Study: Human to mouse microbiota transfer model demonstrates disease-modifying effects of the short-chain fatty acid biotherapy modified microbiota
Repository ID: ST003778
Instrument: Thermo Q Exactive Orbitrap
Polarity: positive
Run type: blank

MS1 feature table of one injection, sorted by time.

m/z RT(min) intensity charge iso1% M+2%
378.7863 16.80 1.7e5 - - -
538.7450 16.80 1.2e5 - - -
662.6820 16.80 1.0e5 - - -
221.1177 16.80 8.5e4 - - -
354.7806 16.82 1.7e5 - - -
307.2134 16.82 9.8e4 - - -
152.0709 16.82 9.6e4 - - -
262.8563 16.82 9.3e4 - - -
198.9234 16.84 4.3e5 - - -
265.1316 16.84 3.4e5 - - -
622.7285 16.84 2.6e5 - - -
476.7443 16.84 2.1e5 - - -
438.7886 16.84 2.1e5 - - -
421.1743 16.84 2.0e5 - - -
316.7860 16.84 1.9e5 - - -
252.8419 16.84 1.4e5 - - -
238.8760 16.84 1.3e5 - - -
360.7399 16.84 1.2e5 - - -
147.1629 16.84 1.1e5 - - -
169.1341 16.84 9.9e4 - - -
722.6842 16.84 9.0e4 - - -
166.1078 16.84 8.7e4 - - -
255.0985 16.84 8.5e4 - - -
717.4677 16.85 4.1e5 1 43 -
414.7395 16.85 1.7e5 - - -
212.0685 16.85 1.3e5 - - -
478.7429 16.85 1.1e5 - - -
420.7520 16.85 1.0e5 - - -
284.2224 16.85 9.2e4 - - -
171.1207 16.85 8.6e4 - - -
342.2659 16.87 1.2e5 - - -
152.9204 16.88 4.4e5 - - -
522.7717 16.88 1.5e5 - - -
141.0661 16.88 1.1e5 - - -
370.7545 16.88 1.1e5 - - -
157.1088 16.88 9.8e4 - - -
340.3160 16.90 1.1e5 - - -
97.9947 16.90 8.7e4 - - -
162.9065 16.90 8.4e4 - - -
139.9783 16.91 1.8e5 - - -
340.7187 16.91 1.2e5 - - -
333.1658 16.91 1.1e5 - - -
117.0661 16.91 1.0e5 - - -
102.0340 16.93 3.3e5 - - -
196.8756 16.93 2.0e5 - - -
122.5474 16.93 1.8e5 - - -
201.1318 16.93 1.6e5 - - -
112.8959 16.93 1.5e5 - - -
341.2189 16.93 1.4e5 - - -
277.7311 16.93 1.1e5 - - -
360.2389 16.94 3.2e5 - - -
140.9179 16.94 1.5e5 - - -
422.8149 16.96 1.3e5 - - -
357.2832 16.98 1.1e5 - - -
173.1290 16.98 1.0e5 - - -
522.6955 16.98 8.4e4 - - -
316.8147 16.99 3.4e5 - - -
340.3287 16.99 2.3e5 - - -
398.7657 16.99 2.0e5 - - -
212.1298 16.99 1.7e5 - - -
738.6575 16.99 8.5e4 - - -
270.1811 16.99 8.5e4 - - -
334.7883 17.01 1.3e5 - - -
212.0686 17.01 1.2e5 - - -
155.1295 17.01 1.1e5 - - -
278.1739 17.01 1.1e5 - - -
373.2584 17.01 9.4e4 - - -
293.2345 17.01 9.1e4 - - -
145.0975 17.02 1.1e5 - - -
277.1666 17.04 1.1e5 - - -
152.0711 17.04 9.6e4 - - -
374.7764 17.05 1.1e5 - - -
192.6278 17.07 8.7e4 - - -
212.1123 17.12 1.5e5 - - -
340.2039 17.12 1.4e5 - - -
340.3383 17.13 1.7e5 - - -
212.0620 17.13 1.3e5 - - -
227.1392 17.13 1.2e5 - - -
642.6343 17.13 8.9e4 - - -
340.3157 17.15 1.6e5 - - -
453.2781 17.15 1.4e5 - - -
212.1228 17.15 1.1e5 - - -
94.0453 17.16 1.6e5 - - -
114.1279 17.18 9.5e4 - - -
186.0766 17.18 9.1e4 - - -
453.4099 17.20 1.6e5 - - -
197.1291 17.20 1.0e5 - - -
520.6996 17.21 1.7e5 - - -
338.8071 17.21 1.2e5 - - -
250.1892 17.21 1.0e5 - - -
308.2189 17.21 8.4e4 - - -
456.7243 17.23 1.2e5 - - -
163.1333 17.23 9.0e4 - - -
113.0712 17.24 1.0e5 - - -
115.1232 17.26 9.4e4 - - -
129.1025 17.27 1.0e5 - - -
272.1723 17.29 1.4e5 - - -
340.8044 17.29 1.4e5 - - -
356.8056 17.30 1.9e5 - - -
342.2659 17.30 1.6e5 - - -
178.1066 17.32 1.2e5 - - -
307.2131 17.34 1.2e5 - - -
440.7501 17.34 1.1e5 - - -
544.7518 17.34 1.1e5 - - -
462.3500 17.34 1.0e5 - - -
166.1079 17.34 9.9e4 - - -
127.0868 17.34 9.8e4 - - -
277.0958 17.34 8.5e4 - - -
340.2942 17.35 1.8e5 - - -
590.7800 17.35 1.3e5 - - -
211.1446 17.35 1.1e5 - - -
278.1739 17.35 1.0e5 - - -
340.3327 17.37 1.1e5 - - -
344.1906 17.37 1.1e5 - - -
180.1028 17.37 9.8e4 - - -
336.2281 17.37 9.3e4 - - -
131.1294 17.38 1.4e5 - - -
118.1229 17.38 1.2e5 - - -
146.0928 17.38 9.8e4 - - -
219.9298 17.38 8.7e4 - - -
247.1288 17.40 1.1e5 - - -
148.0396 17.40 9.3e4 - - -
679.4522 17.40 9.1e4 - - -
139.0238 17.40 8.7e4 - - -
157.1704 17.40 8.6e4 - - -
453.2780 17.42 1.4e5 - - -
366.8222 17.42 8.7e4 - - -
422.7782 17.43 1.8e5 - - -
504.7254 17.43 1.6e5 1 44 -
628.7344 17.43 9.6e4 - - -
365.2068 17.43 8.8e4 - - -
90.0915 17.45 2.2e5 - - -
202.8928 17.45 8.7e4 - - -
165.1028 17.46 8.5e4 - - -
143.0819 17.48 8.6e4 - - -
161.0795 17.49 2.2e5 - - -
178.1232 17.49 1.2e5 - - -
172.1701 17.49 9.0e4 - - -
343.1875 17.51 4.2e5 - - -
212.1123 17.51 1.2e5 - - -
318.2030 17.51 1.1e5 - - -
340.7966 17.51 8.9e4 - - -
340.1918 17.53 2.3e5 - - -
320.2187 17.53 1.6e5 - - -
322.8328 17.53 1.2e5 - - -
488.7511 17.53 1.2e5 - - -
212.1233 17.53 1.0e5 - - -
158.0970 17.53 9.8e4 - - -
342.8278 17.53 8.5e4 - - -
212.1168 17.54 1.9e5 - - -
212.0681 17.54 1.3e5 - - -
167.1071 17.54 8.7e4 - - -
266.8659 17.56 2.7e5 - - -
340.3030 17.56 2.6e5 - - -
428.8224 17.56 1.1e5 - - -
129.0661 17.56 1.1e5 - - -
306.8584 17.56 9.8e4 - - -
130.1342 17.56 9.6e4 - - -
482.7379 17.56 9.5e4 - - -
328.8663 17.56 9.1e4 - - -
136.9464 17.57 1.5e5 - - -
262.1440 17.57 1.2e5 - - -
313.1762 17.57 9.3e4 - - -
220.8903 17.59 1.0e5 - - -
254.1023 17.59 9.3e4 - - -
258.8849 17.61 1.4e5 - - -
352.2532 17.61 1.1e5 - - -
292.8604 17.61 9.9e4 - - -
236.0740 17.61 9.5e4 - - -
366.8216 17.61 8.6e4 - - -
300.8404 17.64 3.5e5 - - -
278.1739 17.64 1.1e5 - - -
466.7635 17.64 9.2e4 - - -
218.0431 17.65 9.7e4 - - -
424.7747 17.65 9.6e4 - - -
121.9664 17.65 9.1e4 - - -
252.8703 17.67 1.0e5 - - -
122.5474 17.68 1.1e5 - - -
202.0482 17.70 9.0e4 - - -
343.1545 17.70 8.9e4 - - -
184.9206 17.72 3.2e5 - - -
340.3306 17.72 2.6e5 - - -
340.8305 17.72 2.6e5 - - -
206.1041 17.72 2.1e5 - - -
453.2782 17.72 1.6e5 - - -
406.8046 17.72 1.5e5 - - -
145.9859 17.72 1.4e5 - - -
233.9153 17.72 8.7e4 - - -
324.8581 17.73 2.4e5 - - -
340.2038 17.73 1.8e5 - - -
265.1769 17.75 1.5e5 - - -
318.8433 17.75 1.2e5 - - -
219.9300 17.76 8.8e4 - - -
152.1131 17.78 9.9e4 - - -
195.0659 17.80 1.2e5 - - -
453.2915 17.80 9.1e4 - - -
212.1294 17.81 2.4e5 - - -
212.0561 17.81 1.4e5 - - -
242.1867 17.81 1.1e5 - - -
163.1333 17.81 1.0e5 - - -
456.8030 17.81 9.4e4 - - -
358.8324 17.81 9.0e4 - - -
682.5221 17.81 8.8e4 - - -
209.0693 17.84 1.7e5 - - -
390.8300 17.84 1.4e5 - - -
147.1495 17.84 9.8e4 - - -
242.9110 17.86 1.7e5 - - -
227.1383 17.86 1.2e5 - - -
227.1525 17.86 9.7e4 - - -
173.1290 17.86 9.3e4 - - -
360.1820 17.86 9.0e4 - - -
129.0661 17.86 8.5e4 - - -
284.8670 17.88 3.7e5 - - -
340.3167 17.88 1.9e5 - - -
292.1716 17.88 1.2e5 - - -
472.7766 17.88 1.0e5 - - -
105.9539 17.88 8.6e4 - - -
450.7884 17.91 9.8e4 - - -
250.8923 17.92 2.2e5 - - -
284.2225 17.92 9.1e4 - - -
408.8292 17.92 8.9e4 - - -
276.8865 17.94 1.4e5 - - -
340.3426 17.94 1.1e5 - - -
490.7778 17.94 9.6e4 - - -
302.5654 17.96 1.1e5 - - -
562.7646 17.96 1.0e5 - - -
149.1177 17.96 9.3e4 - - -
290.8850 17.96 8.4e4 - - -
310.0756 17.97 1.2e5 - - -
254.1025 17.97 1.0e5 - - -
201.1318 17.97 9.3e4 - - -
95.0605 17.99 1.2e5 - - -
340.1854 18.01 2.3e5 - - -
117.0854 18.01 1.7e5 - - -
263.9109 18.01 1.0e5 - - -
96.9574 18.02 4.3e5 - - -
453.2365 18.02 1.0e5 - - -
285.7430 18.04 2.1e5 - - -
342.8585 18.04 1.5e5 - - -
238.1918 18.04 8.8e4 - - -
326.8839 18.05 1.3e5 - - -
152.0710 18.05 8.9e4 - - -
168.9465 18.07 2.9e5 - - -
180.0449 18.07 2.8e5 - - -
220.9200 18.07 2.1e5 - - -
434.8135 18.07 1.0e5 - - -
343.1546 18.07 1.0e5 - - -
178.1067 18.07 9.7e4 - - -
258.1096 18.07 9.0e4 - - -
188.9420 18.07 8.7e4 - - -
110.0602 18.07 8.7e4 - - -
340.2040 18.09 1.7e5 - - -
236.8961 18.09 1.7e5 - - -
472.3780 18.09 1.2e5 - - -
212.0682 18.09 1.1e5 - - -
341.2191 18.09 1.1e5 - - -
155.1071 18.09 9.6e4 - - -
260.9121 18.10 2.0e5 - - -
374.8563 18.10 1.5e5 - - -
187.9455 18.10 8.4e4 - - -
226.9370 18.12 2.6e5 - - -
103.1231 18.12 1.6e5 - - -
462.8508 18.12 1.1e5 - - -
124.0041 18.12 9.3e4 - - -
268.8933 18.15 4.4e5 - - -
331.7559 18.15 3.1e5 2 33 -
165.0683 18.15 1.9e5 - - -
159.1690 18.15 1.2e5 - - -
111.0555 18.15 1.1e5 - - -
261.9463 18.15 9.6e4 - - -
293.1807 18.15 9.3e4 - - -
421.1743 18.15 9.3e4 - - -
280.1642 18.15 8.7e4 - - -
144.1022 18.15 8.6e4 - - -
169.1340 18.17 1.1e5 - - -
228.1234 18.17 1.1e5 - - -
307.2134 18.17 1.0e5 - - -
274.9108 18.17 9.2e4 - - -
296.9185 18.17 8.8e4 - - -
362.2417 18.17 8.5e4 - - -
200.1209 18.18 2.7e5 - - -
308.8845 18.18 2.4e5 - - -
413.7915 18.18 1.5e5 - - -
340.7188 18.18 1.2e5 - - -
173.0811 18.18 1.1e5 - - -
336.2283 18.18 1.0e5 - - -
476.7971 18.18 8.9e4 - - -
117.0661 18.20 1.1e5 - - -
95.0605 18.20 8.4e4 - - -
262.1440 18.22 9.3e4 - - -
292.9090 18.23 1.8e5 - - -
316.1885 18.23 1.0e5 - - -
344.1911 18.23 9.1e4 - - -
215.1757 18.23 8.6e4 - - -
212.1761 18.25 1.4e5 - - -
212.0621 18.25 1.0e5 - - -
227.1395 18.25 8.9e4 - - -
234.9182 18.26 2.1e5 - - -
340.1913 18.26 1.6e5 - - -
340.3161 18.26 1.4e5 - - -
292.1716 18.26 1.0e5 - - -
340.2037 18.28 1.9e5 - - -
212.0681 18.28 1.3e5 - - -
453.2919 18.28 1.0e5 - - -
172.1700 18.28 9.7e4 - - -
152.0709 18.28 9.6e4 - - -
273.2011 18.28 9.2e4 - - -
122.5474 18.30 1.3e5 - - -
121.9664 18.30 8.9e4 - - -
256.1542 18.30 8.5e4 - - -
210.1370 18.31 1.4e5 - - -
379.2373 18.33 8.6e4 - - -
212.1297 18.34 2.4e5 - - -
212.0561 18.34 1.5e5 - - -
220.8875 18.34 1.3e5 - - -
227.1525 18.34 1.1e5 - - -
125.0712 18.34 1.0e5 - - -
228.2326 18.34 9.2e4 - - -
102.0340 18.36 9.7e4 - - -
239.9643 18.36 9.3e4 - - -
286.8599 18.38 1.1e5 - - -
320.8343 18.42 1.4e5 - - -
272.0963 18.46 1.8e5 - - -
204.0884 18.46 9.3e4 - - -
332.2581 18.47 1.0e5 - - -
256.8871 18.47 9.6e4 - - -
304.8602 18.49 3.3e5 - - -
227.1391 18.49 1.3e5 - - -
226.1916 18.49 9.3e4 - - -
340.3269 18.50 2.0e5 - - -
212.1122 18.50 1.1e5 - - -
344.8528 18.50 1.1e5 - - -
129.0661 18.50 1.0e5 - - -
142.1173 18.50 9.9e4 - - -
492.2521 18.50 9.1e4 - - -
152.1131 18.50 8.7e4 - - -
453.2916 18.52 1.1e5 - - -
340.6929 18.52 1.0e5 - - -
250.0942 18.54 3.4e5 - - -
453.2396 18.54 1.0e5 - - -
155.1071 18.54 8.4e4 - - -
254.8628 18.55 9.1e4 - - -
336.2286 18.55 9.0e4 - - -
227.1523 18.57 1.1e5 - - -
310.8775 18.57 1.0e5 - - -
322.8260 18.57 9.0e4 - - -
212.1649 18.57 8.6e4 - - -
159.1690 18.57 8.4e4 - - -
362.2413 18.59 9.8e4 - - -
364.8433 18.62 9.3e4 - - -
240.1326 18.63 8.9e4 - - -
213.1786 18.65 1.5e5 - - -
420.7846 18.65 1.2e5 - - -
340.8283 18.67 1.9e5 - - -
212.1122 18.67 1.8e5 - - -
157.1087 18.68 9.5e4 - - -
278.1738 18.68 8.8e4 - - -
328.8756 18.68 8.6e4 - - -
198.8967 18.70 2.7e5 - - -
222.9112 18.70 2.4e5 - - -
306.8526 18.70 1.4e5 - - -
340.1798 18.70 1.0e5 - - -
682.5199 18.70 8.4e4 - - -
224.9796 18.71 3.1e5 - - -
244.0242 18.71 2.0e5 - - -
340.7187 18.71 1.3e5 - - -
382.8382 18.71 1.2e5 - - -
324.8498 18.73 1.3e5 - - -
177.9486 18.73 1.3e5 - - -
212.0681 18.73 1.1e5 - - -
357.2832 18.73 1.0e5 - - -
442.7666 18.73 1.0e5 - - -
201.9638 18.73 9.8e4 - - -
338.8356 18.73 9.7e4 - - -
195.9594 18.73 8.4e4 - - -
297.8980 18.75 1.7e5 - - -
162.1261 18.75 9.1e4 - - -
319.8799 18.76 1.9e5 - - -
257.9331 18.76 1.4e5 - - -
158.9129 18.76 1.4e5 - - -
278.8627 18.76 1.0e5 - - -
147.0849 18.76 8.4e4 - - -
240.9070 18.76 8.4e4 - - -
223.9455 18.78 2.9e5 - - -
240.9570 18.78 2.7e5 - - -
236.9859 18.78 1.7e5 - - -
303.9030 18.78 1.4e5 - - -
217.9411 18.78 1.3e5 - - -
204.9946 18.78 9.0e4 - - -
199.9307 18.79 2.1e5 - - -
340.1925 18.79 2.0e5 2 27 -
180.8949 18.79 2.0e5 - - -
212.0625 18.79 1.4e5 - - -
325.8843 18.79 1.1e5 - - -
227.1392 18.79 1.1e5 - - -
262.8885 18.81 4.4e5 - - -
260.0018 18.81 2.7e5 - - -
292.9424 18.81 1.6e5 - - -
212.1123 18.81 1.5e5 - - -
348.2574 18.81 1.2e5 - - -
